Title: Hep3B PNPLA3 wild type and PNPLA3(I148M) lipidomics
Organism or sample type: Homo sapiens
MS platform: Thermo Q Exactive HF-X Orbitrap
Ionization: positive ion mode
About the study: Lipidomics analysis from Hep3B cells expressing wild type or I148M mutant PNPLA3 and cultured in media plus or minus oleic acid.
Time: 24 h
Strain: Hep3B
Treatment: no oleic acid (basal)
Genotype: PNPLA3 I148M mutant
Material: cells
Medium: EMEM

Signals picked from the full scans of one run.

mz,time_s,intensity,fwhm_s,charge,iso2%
1624.0801,697,1.3e6,5,1,-
1578.0679,697,1.3e6,6,-,-
1571.1077,697,1.1e6,12,-,-
762.4865,697,8.3e5,7,-,-
709.5466,697,7.0e5,9,-,-
764.5283,698,6.5e6,19,1,-
834.5276,698,2.3e6,12,1,-
1528.1287,698,1.5e6,13,-,-
1503.1089,698,1.5e6,11,-,-
1520.0813,698,1.3e6,5,-,-
1504.0481,698,1.2e6,7,1,-
644.4934,698,1.1e6,14,-,-
564.5340,698,8.9e5,5,-,-
512.4155,698,6.7e5,8,-,-
1484.0674,699,6.3e6,8,1,49
614.4836,699,1.4e6,21,-,-
1488.0959,699,1.2e6,11,-,-
482.4048,699,8.1e5,10,-,-
846.5998,700,4.4e6,11,1,-
1580.0839,700,1.8e6,8,1,-
1574.0686,700,1.3e6,4,1,-
556.4417,700,9.4e5,13,-,-
274.2736,700,7.9e5,8,-,-
1533.0947,700,7.2e5,6,-,-
860.5398,701,1.2e6,7,-,-
657.5908,701,5.9e5,7,-,-
1478.1157,702,2.3e6,10,1,-
1462.0828,702,1.3e6,9,1,-
699.6034,702,9.2e5,5,-,-
728.5227,703,3.6e6,8,1,-
653.5494,703,2.8e6,9,-,-
600.4678,703,8.8e5,9,-,-
736.5675,703,6.3e5,7,-,-
1495.1424,703,2.5e6,17,1,40
690.5424,703,2.3e6,11,-,-
1452.0985,703,8.9e5,7,-,-
726.2395,703,8.9e5,6,-,-
1473.1571,704,2.9e6,9,1,32
791.5698,704,1.9e6,10,-,-
667.6135,704,1.3e6,19,-,-
1565.1425,704,1.1e6,7,-,-
804.5529,705,7.8e6,7,1,-
1511.1752,705,4.1e6,8,1,54
759.6957,705,3.1e6,11,-,-
1485.1587,705,2.5e6,8,1,-
760.7102,705,1.4e6,13,-,-
1597.1218,705,9.9e5,11,-,-
774.5429,706,6.4e6,10,1,17
1504.1312,706,3.3e6,15,-,-
892.5900,706,2.1e6,6,-,-
691.5466,706,1.7e6,10,-,-
313.2734,706,1.5e6,8,-,-
864.5696,706,1.2e6,21,-,-
654.5533,706,1.1e6,12,-,-
760.5359,706,9.8e5,9,-,-
1506.2221,707,6.6e6,8,1,33
837.6098,707,2.0e6,11,-,-
751.5992,707,1.9e6,12,-,-
615.5342,707,1.6e6,8,1,-
1469.1291,707,1.0e6,10,-,-
1533.1560,708,1.4e6,10,-,-
753.2403,708,1.1e6,8,-,-
1466.1152,708,1.1e6,10,-,-
1537.1916,709,6.7e6,10,1,42
1580.1595,709,1.3e6,18,-,-
1499.1753,710,5.8e6,11,1,50
1561.1864,710,2.0e6,4,-,-
628.4981,710,9.5e5,22,-,-
1530.1480,710,6.8e6,11,1,54
753.6759,710,5.6e6,9,-,-
784.6503,710,5.0e6,9,-,-
784.6697,710,4.2e6,15,-,-
1568.1610,710,2.8e6,12,1,43
753.7158,710,2.0e6,8,-,-
826.5577,710,2.0e6,11,1,-
886.6303,710,1.4e6,18,1,-
831.5702,710,1.3e6,13,-,-
1618.1765,710,1.0e6,8,-,-
603.5341,711,7.6e6,14,1,-
1492.1305,711,4.1e6,10,1,59
1505.1335,711,2.5e6,16,1,-
214.4703,711,2.4e6,7,-,-
863.5628,711,2.0e6,13,-,-
1592.1624,711,2.0e6,17,1,-
1595.1811,711,1.8e6,11,-,-
1564.2117,711,1.2e6,10,-,-
691.5107,711,1.1e6,8,-,-
880.5898,712,5.2e6,8,1,-
1052.7091,712,2.1e6,11,1,-
785.5042,712,1.6e6,7,-,-
732.5143,712,1.2e6,8,-,-
678.5073,712,1.0e6,9,-,-
746.9338,712,7.8e5,9,-,-
1556.1640,713,3.9e6,13,1,34
830.5667,713,2.2e6,27,-,-
341.3049,713,2.1e6,16,-,-
1554.1465,713,2.0e6,12,1,-
367.3205,713,1.4e6,13,-,-
746.9490,713,9.6e5,10,-,-
1594.1757,714,2.1e6,9,-,-
570.5468,714,1.7e6,9,1,-
1563.2057,714,1.6e6,12,-,-
848.6129,714,1.4e6,21,-,-
740.6413,715,2.7e6,16,-,-
741.6335,715,1.3e6,13,-,-
710.5590,715,1.2e6,9,-,-
1525.1927,715,1.0e6,10,-,-
302.7940,715,8.4e5,22,-,-
1488.0998,716,2.1e6,12,-,-
777.5635,716,1.5e6,11,-,-
817.3888,716,9.6e5,12,-,-
339.2891,717,3.1e6,12,1,-
752.5707,717,2.4e6,15,-,-
743.6030,717,1.4e6,12,-,-
766.3438,717,1.3e6,10,-,-
803.8946,717,1.2e6,8,-,-
778.9013,717,9.3e5,9,-,-
601.5189,717,5.7e6,9,-,-
617.5505,717,1.2e6,10,-,-
778.5975,717,1.2e6,9,-,-
894.6051,717,1.0e6,9,-,-
1519.1486,718,2.9e6,15,1,59
1508.0703,718,2.6e6,7,1,-
1489.1020,718,2.4e6,11,-,-
1576.1301,718,2.3e6,10,1,-
820.6100,718,2.0e6,11,-,-
794.5969,718,1.3e6,7,-,-
1574.1137,718,8.8e5,14,-,-
652.5379,718,7.2e5,12,-,-
1512.0985,719,3.7e6,9,1,-
1550.1166,719,3.1e6,9,1,78
1524.0979,719,1.1e6,19,1,-
1532.0649,720,3.5e6,5,1,-
563.5032,720,2.5e6,10,1,-
765.5237,720,1.1e6,10,-,-
1472.0663,720,1.0e6,12,1,-
1534.0800,721,5.4e6,8,1,75
818.5684,721,3.7e6,12,1,-
1538.1094,721,3.0e6,12,1,-
651.5346,721,1.6e6,11,-,-
1655.1094,721,1.5e6,5,1,-
1560.0967,721,1.2e6,10,1,-
1496.0703,721,1.1e6,6,-,-
772.7815,721,1.0e6,6,-,-
1470.0551,721,9.2e5,5,-,-
760.3701,721,8.5e5,5,-,-
1522.1619,721,8.0e5,10,-,-
822.5517,721,6.2e5,6,-,-
653.5498,722,3.2e6,7,1,-
911.5620,722,1.4e6,8,-,-
1558.0805,722,1.0e6,8,-,-
930.6056,723,4.6e6,6,1,-
1553.1334,723,1.9e6,16,-,-
913.5787,723,1.4e6,7,-,-
674.5106,723,1.2e6,9,-,-
672.5252,723,9.7e5,10,-,-
784.5175,723,1.8e6,9,-,-
932.6186,723,1.5e6,12,-,-
772.6676,723,1.3e6,6,-,-
1502.1107,723,9.3e5,10,1,-
627.5341,724,7.4e6,10,1,-
1540.1258,724,2.3e6,15,1,-
746.6494,724,2.1e6,14,-,-
1498.0806,724,2.0e6,10,1,80
717.5606,724,1.6e6,28,-,-
1497.0720,724,1.2e6,9,-,-
1476.0983,724,1.0e6,11,-,-
1579.1492,724,8.6e5,10,-,-
589.5188,725,4.6e6,9,1,-
692.5585,725,3.9e6,21,1,-
818.6047,725,2.2e6,31,-,-
752.5206,725,1.5e6,7,-,-
762.5643,725,1.4e6,10,1,-
540.4468,725,1.1e6,26,-,-
850.5587,725,1.0e6,11,1,-
826.5581,725,9.3e5,14,-,-
790.5361,726,3.8e6,10,1,-
831.5701,726,8.9e5,12,-,-
792.5900,727,5.9e6,19,1,-
849.6208,727,9.6e5,6,-,-
716.5577,728,3.1e6,31,-,-
684.2025,728,1.2e6,14,-,-
1522.0837,728,1.1e6,7,1,-
1485.0722,728,7.8e5,5,-,-
700.5274,728,7.2e5,9,-,-
713.6550,729,2.4e6,9,1,-
685.2031,729,1.0e6,12,1,-
1332.0785,729,1.0e6,8,1,-
1564.1261,729,8.6e5,10,1,-
825.6092,729,8.0e5,12,-,-
655.5634,729,7.6e5,11,-,-
1546.0859,729,6.0e5,13,-,-
1098.0131,730,8.1e6,6,1,33
264.2683,730,4.2e6,6,1,-
227.0701,730,1.5e6,45,-,-
776.5165,730,1.5e6,4,-,-
214.4699,730,1.5e6,13,-,-
639.5341,730,1.4e6,7,1,-
880.5897,730,1.2e6,6,1,-
1344.0787,730,9.1e5,8,-,-
604.5376,730,8.6e5,8,-,-
438.3786,730,7.0e5,22,-,-
1313.1046,730,6.7e5,6,-,-
705.5862,730,6.1e5,11,-,-
1292.0490,730,5.9e5,4,-,-
502.4978,730,3.7e6,7,1,-
576.4751,730,2.9e6,7,1,-
582.5565,730,2.2e6,7,1,-
665.6550,730,2.1e6,26,-,-
848.6166,730,1.6e6,23,-,-
1076.0323,730,1.4e6,6,1,-
1306.0636,730,1.3e6,9,1,-
1501.0989,730,9.5e5,14,-,-
688.5206,730,8.5e5,26,-,-
666.6010,730,8.2e5,18,-,-
703.6548,730,6.8e5,15,-,-
613.5185,731,3.8e6,8,1,-
526.4312,731,1.8e6,31,-,-
282.2789,731,1.0e6,12,-,-
615.4867,731,7.1e5,19,-,-
468.3892,731,6.1e5,15,-,-
864.5744,732,1.8e6,10,1,-
313.3208,732,6.2e5,18,-,-
665.5978,733,1.3e6,18,-,-
482.4050,733,1.2e6,39,-,-
496.4204,733,8.7e5,36,-,-
526.5190,733,7.9e5,7,-,-
744.5959,733,7.1e5,5,-,-
886.6314,734,3.2e6,13,1,17
591.5336,734,1.5e6,14,1,-
718.6453,734,9.8e5,16,-,-
668.6170,734,9.7e5,25,-,-
719.6076,734,7.1e5,15,-,-
617.5502,734,7.0e5,10,-,-
766.3447,734,6.5e5,16,-,-
776.5438,735,5.9e6,13,1,13
918.6061,735,2.5e6,6,1,-
641.5496,735,1.7e6,6,1,-
901.5791,735,6.3e5,4,-,-
699.6030,736,9.2e5,27,-,-
666.6584,736,8.9e5,20,-,-
643.5648,736,8.1e5,6,1,-
837.5478,737,2.3e6,15,-,-
784.5180,737,1.0e6,6,-,-
802.5618,737,9.4e5,9,-,-
852.5074,737,6.8e5,13,-,-
527.4346,737,6.4e5,24,-,-
685.6238,737,7.7e6,33,-,-
702.6215,737,6.8e6,25,-,-
682.6533,737,2.4e6,26,1,-
683.6079,737,1.6e6,23,-,-
723.6015,737,1.6e6,18,-,-
657.5928,737,1.3e6,23,-,-
687.6311,737,1.1e6,26,-,-
723.5107,737,9.0e5,13,-,-
728.5205,737,7.3e5,21,1,-
695.6438,737,6.3e5,8,-,-
820.5802,738,3.1e6,13,-,-
844.5835,738,2.3e6,10,1,21
729.6592,738,1.1e6,15,-,-
860.5404,738,8.1e5,9,-,-
274.2737,739,1.4e6,20,-,-
584.4726,739,1.2e6,33,-,-
745.6555,740,1.4e6,13,-,-
702.6513,740,1.1e6,42,-,-
719.6488,740,7.2e5,7,-,-
658.5098,741,1.4e6,27,-,-
512.4155,741,1.0e6,27,-,-
828.6213,741,8.4e5,8,-,-
704.5552,741,7.8e5,9,-,-
832.5823,742,8.1e6,25,1,-
681.6500,742,5.2e6,24,-,-
703.6251,742,2.3e6,23,-,-
570.4572,742,2.0e6,26,-,-
614.4836,742,1.8e6,30,-,-
667.6131,742,1.8e6,25,-,-
821.5851,742,1.5e6,13,-,-
702.5358,742,1.2e6,27,-,-
707.6049,742,1.0e6,20,-,-
810.6889,742,9.4e5,15,-,-
810.5302,742,9.2e5,9,-,-
724.6041,742,8.3e5,18,-,-
804.5512,742,8.0e5,24,-,-
686.6273,743,4.1e6,33,-,-
742.5732,743,1.6e6,19,1,-
644.4940,743,1.0e6,12,-,-
784.6500,743,6.9e5,5,-,-
803.8942,743,6.7e5,15,-,-
814.6064,743,6.2e5,6,-,-
790.5778,743,6.1e5,7,-,-
768.5898,744,7.6e6,11,1,14
556.4416,744,1.0e6,36,1,-
718.5735,745,6.8e6,18,1,-
858.5969,745,3.4e6,8,-,-
744.5888,745,2.2e6,17,1,-
882.5980,745,1.7e6,5,1,-
684.6111,745,7.1e5,20,-,-
856.5816,745,4.1e6,5,1,-
772.5226,745,1.7e6,10,-,-
820.6213,745,1.3e6,4,-,-
772.5330,746,2.0e6,5,-,-
757.6207,746,1.6e6,7,-,-
547.5274,746,1.3e6,6,-,-
655.5650,747,4.5e6,5,1,-
728.7829,747,4.1e6,10,-,-
1568.1626,747,3.8e6,5,1,-
1544.1587,747,3.0e6,10,1,-
1518.1412,747,2.6e6,11,1,-
741.4386,747,1.5e6,5,-,-
915.5947,747,1.4e6,6,-,-
932.6223,748,5.5e6,6,1,-
1570.1770,748,4.3e6,6,1,-
1594.1751,748,2.5e6,5,1,-
1516.1275,748,2.3e6,9,-,-
1533.1608,748,1.8e6,9,-,-
1466.1745,748,1.5e6,3,-,-
601.5185,748,1.1e6,4,-,-
1502.1160,749,3.2e6,8,1,-
1506.1423,749,2.6e6,5,1,-
546.5242,749,2.6e6,7,-,-
564.5348,749,2.3e6,7,-,-
734.9278,749,2.2e6,6,-,-
754.4935,750,4.7e6,4,-,-
729.7735,750,1.5e6,7,-,-
1138.8583,750,1.4e6,6,2,-
1517.1306,751,2.4e6,9,-,-
1491.1886,751,1.5e6,5,-,-
302.7931,752,1.7e6,18,-,-
760.4315,752,1.5e6,4,3,-
1650.1600,752,2.1e6,7,1,-
214.4661,753,4.4e6,22,-,-
760.7338,753,4.2e6,14,1,-
760.4576,753,3.8e6,15,2,-
889.5786,753,3.3e6,6,-,-
761.1972,753,2.1e6,19,-,-
1526.1128,754,2.5e6,13,-,-
779.5582,754,2.2e6,8,-,-
798.5394,754,1.8e6,31,-,-
1900.4476,754,1.7e6,8,2,-
755.4765,755,7.4e6,3,-,-
767.7731,755,7.2e6,3,-,-
1528.1293,755,3.9e6,16,1,-
761.9661,755,2.1e6,13,-,-
756.4685,755,1.7e6,9,-,-
1151.8646,756,3.2e6,9,-,-
761.4826,757,3.9e6,10,2,-
1585.1030,757,2.0e6,3,-,-
1543.1476,757,1.8e6,11,-,-
864.6378,757,1.7e6,15,-,-
1917.4396,757,1.4e6,5,-,-
1578.1457,758,6.4e6,8,1,64
651.5349,758,4.9e6,9,1,-
214.4630,758,3.5e6,12,-,-
1527.1207,758,2.2e6,4,-,-
760.7566,759,2.5e6,8,-,-
1164.8756,759,1.8e6,5,-,-
1584.0985,759,1.4e6,4,-,-
1544.6572,760,1.8e6,3,-,-
785.0832,760,1.3e6,7,-,-
790.6127,761,4.8e6,17,-,-
728.6034,761,2.5e6,5,-,-
1531.6522,761,2.2e6,11,-,-
771.5722,761,1.8e6,23,2,-
760.4328,762,2.7e6,17,-,-
760.7131,763,4.3e6,19,2,-
787.5183,763,3.8e6,19,-,-
1545.1591,763,3.0e6,10,-,-
910.6447,763,1.7e6,6,-,-
825.6178,763,1.5e6,17,-,-
783.6367,763,1.2e6,8,-,-
794.1039,764,1.3e6,17,-,-
780.1868,765,2.5e6,9,-,-
1452.0973,765,1.9e6,13,-,-
786.1984,765,1.4e6,16,-,-
786.5320,765,6.6e6,13,1,-
786.5146,766,7.0e6,22,-,-
824.5566,766,1.1e6,13,-,-
605.5496,767,6.7e6,9,1,-
882.6062,767,5.2e6,10,1,-
740.5191,767,3.9e6,15,1,-
865.5784,767,2.1e6,9,-,-
1453.1027,767,1.6e6,10,-,-
786.4438,767,1.3e6,4,-,-
860.6158,767,1.1e6,6,-,-
824.6156,768,2.9e6,26,-,-
1526.1119,768,1.4e6,12,-,-
1436.0677,769,6.3e6,7,1,46
1532.1538,769,6.0e6,11,-,-
814.5595,769,4.3e6,10,1,-
750.5414,769,1.8e6,7,1,-
809.5867,770,4.9e6,19,-,-
986.8842,771,2.7e6,5,-,-
836.5686,771,1.5e6,12,-,-
890.5907,771,1.3e6,8,-,-
1491.1125,772,3.2e6,6,1,-
1533.1570,772,2.0e6,12,-,-
793.0885,772,2.5e6,24,-,-
738.6522,773,2.2e6,10,-,-
839.6238,773,1.9e6,12,-,-
750.5275,773,1.8e6,7,-,-
